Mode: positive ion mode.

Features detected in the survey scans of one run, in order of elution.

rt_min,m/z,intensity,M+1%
7.03,142.959,7.3e0,-
7.03,149.958,7.1e0,-
7.04,112.016,3.6e1,-
7.05,258.892,1.5e1,-
7.05,184.984,1.3e1,-
7.06,154.997,3.7e1,-
7.07,112.962,1.9e1,-
7.08,430.010,1.6e1,-
7.08,156.974,1.3e1,-
7.09,112.017,3.5e1,-
7.09,114.979,1.2e1,-
7.09,130.010,7.1e0,-
7.11,169.979,1.9e1,-
7.11,114.973,1.0e1,-
7.12,111.984,3.0e1,-
7.12,182.979,1.7e1,-
7.12,241.893,8.6e0,-
7.13,185.984,1.0e1,-
7.14,115.964,1.8e1,-
7.14,201.015,1.5e1,-
7.15,117.934,8.1e0,-
7.15,715.374,4.0e1,-
7.15,367.187,2.8e1,-
7.15,709.395,1.6e1,-
7.15,386.160,1.3e1,-
7.16,177.127,3.0e1,-
7.16,107.085,1.3e1,-
7.16,265.215,9.1e0,-
7.17,384.151,2.6e1,-
7.17,135.118,1.5e1,-
7.18,365.145,4.6e1,-
7.19,113.015,9.1e0,-
7.19,149.955,8.1e0,-
7.22,159.965,1.8e1,-
7.22,126.956,1.0e1,-
7.23,112.019,5.0e1,-
7.24,114.970,1.4e1,-
7.25,143.963,1.7e1,-
7.25,140.993,1.2e1,-
7.25,185.983,8.0e0,-
7.26,130.002,1.1e1,-
7.26,467.284,9.1e0,-
7.28,186.959,5.2e1,-
7.29,111.986,2.6e1,-
7.30,102.093,2.4e1,-
7.30,158.008,1.3e1,-
7.31,111.520,1.1e1,-
7.32,112.017,4.1e1,-
7.33,139.991,2.0e1,-
7.33,158.000,1.6e1,-
7.34,147.964,9.7e0,-
7.35,112.956,1.9e1,-
7.35,114.974,1.2e1,-
7.37,102.089,2.1e1,-
7.37,171.996,1.6e1,-
7.37,145.933,1.4e1,-
7.37,165.985,7.1e0,-
7.38,115.969,2.1e1,-
7.40,100.509,2.2e1,-
7.41,432.127,1.2e1,-
7.41,153.986,9.1e0,-
7.42,396.226,1.8e1,-
7.42,112.959,1.6e1,-
7.43,184.985,1.3e1,-
7.44,131.966,7.1e0,-
7.45,114.970,1.3e1,-
7.45,171.990,1.3e1,-
7.46,111.986,2.8e1,-
7.46,112.522,7.7e0,-
7.47,303.896,7.1e0,-
7.48,145.932,1.9e1,-
7.48,241.880,1.5e1,-
7.48,143.964,1.4e1,-
7.49,186.959,4.4e1,-
7.49,110.019,2.5e1,-
7.49,114.974,1.7e1,-
7.50,467.274,1.4e1,-
7.51,115.964,2.1e1,-
7.52,130.970,5.4e1,-
7.52,449.272,1.3e1,-
7.52,185.982,1.0e1,-
7.53,147.116,4.3e1,-
7.53,324.094,1.7e1,-
7.53,211.130,1.2e1,-
7.55,139.988,2.3e1,-
7.55,182.983,2.3e1,-
7.55,169.983,1.8e1,-
7.56,111.522,1.2e1,-
7.57,142.966,1.4e1,-
7.57,130.009,1.3e1,-
7.58,196.594,1.0e1,-
7.59,213.155,4.7e1,-
7.59,362.299,3.6e1,-
7.59,376.312,3.4e1,-
7.59,112.014,3.2e1,-
7.59,133.104,2.3e1,-
7.59,596.306,1.6e1,-
7.59,117.930,9.1e0,-
7.59,367.156,3.4e1,15
7.59,135.117,3.0e1,-
7.59,683.484,2.4e1,-
7.59,1100.561,1.9e1,-
7.59,201.010,1.8e1,-
7.59,313.274,1.1e1,-
7.60,177.128,4.5e1,-
7.60,159.116,3.8e1,-
7.60,267.067,3.4e1,-
7.60,301.254,2.1e1,-
7.60,151.113,1.8e1,-
7.60,167.142,1.6e1,-
7.61,767.331,7.7e0,-
7.63,169.977,1.4e1,-
7.63,147.118,1.4e1,-
7.64,111.524,1.7e1,-
7.64,114.973,1.5e1,-
7.64,159.974,1.4e1,-
7.65,139.990,2.1e1,-
7.66,241.884,1.9e1,-
7.66,143.961,1.7e1,-
7.69,309.108,2.8e1,-
7.69,154.993,2.5e1,-
7.69,467.278,2.4e1,-
7.69,198.164,2.2e1,-
7.69,215.164,2.0e1,-
7.69,109.106,8.1e0,-
7.70,750.316,2.8e1,-
7.70,135.118,2.5e1,-
7.70,119.087,4.8e1,-
7.70,137.133,4.2e1,-
7.70,133.102,3.7e1,-
7.70,237.144,3.2e1,-
7.70,452.231,2.7e1,-
7.70,121.101,2.6e1,-
7.70,310.102,1.6e1,-
7.70,167.144,1.1e1,-
7.71,105.072,2.0e1,-
7.75,110.021,2.7e1,-
7.75,111.985,2.4e1,-
7.75,159.965,1.4e1,-
7.75,182.989,2.6e1,-
7.76,114.969,1.5e1,-
7.76,112.516,1.1e1,-
7.78,156.998,8.2e0,-
7.79,156.968,9.1e0,-
7.79,102.023,8.1e0,-
7.80,154.997,2.7e1,-
7.81,241.885,1.7e1,-
7.83,186.960,5.3e1,-
7.83,182.987,2.6e1,-
7.83,171.994,1.6e1,-
7.83,130.008,1.1e1,-
7.84,258.891,1.4e1,-
7.88,158.001,1.5e1,-
7.89,142.959,1.0e1,-
7.89,112.517,8.1e0,-
7.89,129.960,8.1e0,-
7.90,112.017,4.8e1,-
7.92,171.995,1.8e1,-
7.92,114.973,1.6e1,-
7.92,682.261,1.5e1,-
7.92,538.186,8.1e0,-
7.93,111.983,3.0e1,-
7.93,680.278,2.1e1,-
7.93,485.287,1.5e1,-
7.94,639.251,4.7e1,-
7.94,257.230,3.3e1,-
7.94,159.966,1.5e1,-
7.94,184.984,1.2e1,-
7.94,576.200,8.1e0,-
7.95,505.287,1.9e1,-
7.95,302.262,1.8e1,-
7.96,312.124,1.7e1,-
7.96,302.256,1.7e1,-
7.96,117.930,9.1e0,-
7.97,531.294,5.0e1,-
7.97,568.327,3.0e1,-
7.97,299.236,1.4e1,-
7.97,547.291,1.3e1,-
7.97,511.283,8.1e0,-
7.99,169.977,2.0e1,-
7.99,114.967,8.2e0,-
8.00,145.936,1.7e1,-
8.00,117.932,1.1e1,-
8.00,144.981,8.1e0,-
8.01,112.962,1.5e1,-
8.02,100.509,2.4e1,-
8.02,485.283,1.3e1,-
8.02,131.979,7.1e0,-
8.02,115.967,2.8e1,-
8.02,159.964,1.7e1,-
8.04,154.998,3.8e1,-
8.04,111.985,3.1e1,-
8.04,139.987,2.2e1,-
8.04,140.996,1.2e1,-
8.04,117.966,8.1e0,-
8.05,114.973,1.2e1,-
8.06,169.981,1.9e1,-
8.06,184.986,1.9e1,-
8.06,143.958,1.4e1,-
8.07,102.094,2.0e1,-
8.09,159.968,1.8e1,-
8.11,112.966,1.3e1,-
8.12,303.895,1.5e1,-
8.12,258.883,1.5e1,-
8.13,112.014,4.5e1,-
8.13,149.025,1.5e1,-
8.14,127.968,8.1e0,-
8.15,184.990,2.0e1,-
8.15,156.970,1.6e1,-
8.16,155.992,7.9e0,-
8.17,186.961,5.4e1,-
8.17,111.981,2.0e1,-
8.18,158.006,1.5e1,-
8.19,143.962,2.3e1,-
8.19,185.990,1.5e1,-
8.19,171.994,1.4e1,-
8.19,236.944,8.1e0,-
8.19,485.294,1.1e1,-
8.19,117.934,1.0e1,-
8.21,145.938,1.1e1,-
8.21,112.517,9.1e0,-
8.24,186.957,4.5e1,-
8.24,115.965,2.8e1,-
8.24,449.277,1.4e1,-
8.25,114.973,1.5e1,-
8.27,149.957,8.1e0,-
8.28,100.509,3.4e1,-
8.28,467.281,1.7e1,-
8.28,303.892,1.2e1,34
8.28,113.018,9.1e0,-
8.29,111.519,2.4e1,-
8.29,117.952,1.3e1,-
8.30,111.985,2.8e1,-
8.30,260.883,7.1e0,-
8.30,228.200,4.1e1,-
8.30,139.992,1.8e1,-
8.30,258.883,1.1e1,-
8.31,185.989,1.5e1,-
8.31,126.963,9.6e0,-
8.32,102.092,1.8e1,-
8.33,143.963,1.8e1,-
8.34,154.999,2.9e1,-
8.34,137.989,9.8e0,-
8.35,113.014,1.2e1,-
8.35,158.006,1.5e1,-
8.38,117.963,1.3e1,-
8.39,228.201,2.4e1,-
8.39,467.281,1.7e1,-
8.40,109.106,7.1e0,-
8.41,139.990,2.1e1,-
8.41,169.975,1.7e1,-
8.41,114.972,1.8e1,-
8.42,115.966,2.1e1,-
8.42,117.936,1.2e1,-
8.42,100.011,9.1e0,-
8.43,171.993,1.8e1,-
8.45,186.961,5.0e1,-
8.45,110.019,3.6e1,-
8.46,159.970,2.1e1,-
8.46,111.517,1.5e1,-
8.46,112.516,1.2e1,-
8.46,417.239,9.1e0,-
8.47,112.958,1.8e1,-
8.48,241.885,1.9e1,-
8.49,145.930,1.0e1,-
8.50,185.984,9.1e0,-
8.51,112.953,7.3e0,-
8.52,149.961,7.1e0,-
8.53,111.985,3.0e1,-
8.53,182.984,2.7e1,-
8.54,171.992,1.8e1,-
8.54,100.009,8.1e0,-
8.54,126.963,8.1e0,-
8.55,102.028,8.8e0,-
8.56,113.018,1.4e1,-
8.57,154.989,2.2e1,-
8.57,158.004,1.8e1,-
8.57,313.276,7.8e0,-
8.59,153.985,8.1e0,-
8.60,147.969,8.1e0,-
8.63,141.002,9.1e0,-
8.63,111.520,1.6e1,-
8.64,142.967,1.2e1,-
8.65,112.963,2.1e1,-
8.65,241.886,2.0e1,-
8.65,158.008,1.2e1,-
8.68,165.997,8.1e0,-
8.68,147.965,7.1e0,-
8.68,138.977,7.1e0,-
8.69,113.015,1.2e1,-
8.70,139.990,2.2e1,-
8.70,102.093,2.2e1,-
8.70,137.988,9.7e0,-
8.70,140.993,9.1e0,-
8.71,467.279,1.6e1,-
8.73,117.963,1.1e1,-
8.74,156.984,1.2e1,-
8.75,159.966,2.0e1,-
8.75,303.882,1.1e1,-
8.75,140.997,7.8e0,-
8.75,124.953,7.1e0,-
8.78,241.886,2.4e1,-
8.78,143.961,2.4e1,-
8.79,201.004,1.8e1,-
8.79,112.519,1.5e1,-
8.79,111.522,1.4e1,-
8.79,158.008,1.4e1,-
8.80,169.979,1.8e1,-
8.80,149.948,8.1e0,-
8.81,154.995,3.2e1,-
8.83,112.959,1.7e1,-
8.85,101.072,1.0e1,-
8.85,117.935,7.1e0,-
8.85,115.968,2.5e1,-
8.86,139.990,2.6e1,-
8.86,102.092,1.4e1,-
8.88,275.208,2.2e1,-
8.88,258.888,9.1e0,-
8.90,185.985,1.4e1,-
8.93,182.984,2.4e1,-
8.93,144.981,8.1e0,-
8.93,223.993,7.9e0,-
8.95,111.519,1.6e1,-
8.96,241.886,2.1e1,-
8.96,117.963,1.8e1,-
8.96,258.890,1.5e1,-
8.98,171.991,1.9e1,-
8.99,142.962,1.1e1,-
8.99,149.962,1.0e1,-
8.99,147.969,9.1e0,-
9.01,159.969,1.9e1,-
9.01,117.960,1.0e1,-
9.02,154.995,3.7e1,-
9.02,114.975,1.7e1,-
9.02,100.010,7.1e0,-
9.02,139.022,7.1e0,-
9.03,144.987,9.1e0,-
9.06,140.997,1.2e1,-
9.09,115.967,2.5e1,-
9.09,434.255,1.1e1,-
9.09,165.983,9.1e0,-
9.10,201.010,2.4e1,-
9.10,425.145,2.3e1,-
9.10,158.005,1.1e1,-
9.10,263.099,8.1e0,-
9.11,467.252,3.5e1,-
9.11,154.992,3.0e1,-
9.12,389.196,4.2e1,-
9.12,486.104,4.7e1,-
9.12,111.521,2.0e1,-
9.12,792.381,8.9e0,-
9.13,267.125,5.0e1,-
9.13,790.383,2.9e1,-
9.14,102.091,2.6e1,-
9.16,112.962,1.9e1,-
9.16,321.050,8.3e0,-
9.17,117.961,1.4e1,-
9.17,247.010,7.3e0,-
9.17,143.960,2.1e1,-
9.18,110.018,3.7e1,-
9.19,182.987,2.9e1,-
9.19,117.936,1.1e1,-
9.22,467.282,2.3e1,-
9.22,112.519,1.3e1,-
9.23,258.889,1.6e1,-
9.23,171.997,1.1e1,-
9.24,137.990,1.0e1,-
9.24,153.979,9.9e0,-
9.25,337.280,8.1e0,-
9.26,201.005,2.2e1,-
9.26,140.995,1.1e1,-
9.27,113.016,1.5e1,-
9.28,154.998,2.8e1,-
9.28,139.993,2.4e1,-
9.28,111.517,1.9e1,-
9.28,142.962,1.0e1,-
9.28,147.965,7.1e0,-
9.29,117.963,1.0e1,-
9.29,417.247,8.1e0,-
9.30,186.960,5.4e1,-
9.30,149.954,8.1e0,-
9.31,258.887,1.4e1,-
9.33,139.989,2.8e1,-
9.33,169.972,1.8e1,-
9.36,139.986,3.4e1,-
9.37,113.012,1.1e1,-
9.38,182.984,2.6e1,-
9.38,303.883,8.1e0,-
9.39,114.972,1.0e1,-
9.41,140.998,1.0e1,-
9.41,137.995,7.1e0,-
9.42,165.985,7.5e0,-
9.43,102.096,1.4e1,-
9.45,111.983,2.4e1,-
9.45,115.965,2.3e1,-
9.45,158.004,1.3e1,-
9.45,182.989,1.9e1,-
9.45,117.958,1.2e1,-
9.45,258.892,1.1e1,-
9.46,144.984,1.0e1,-
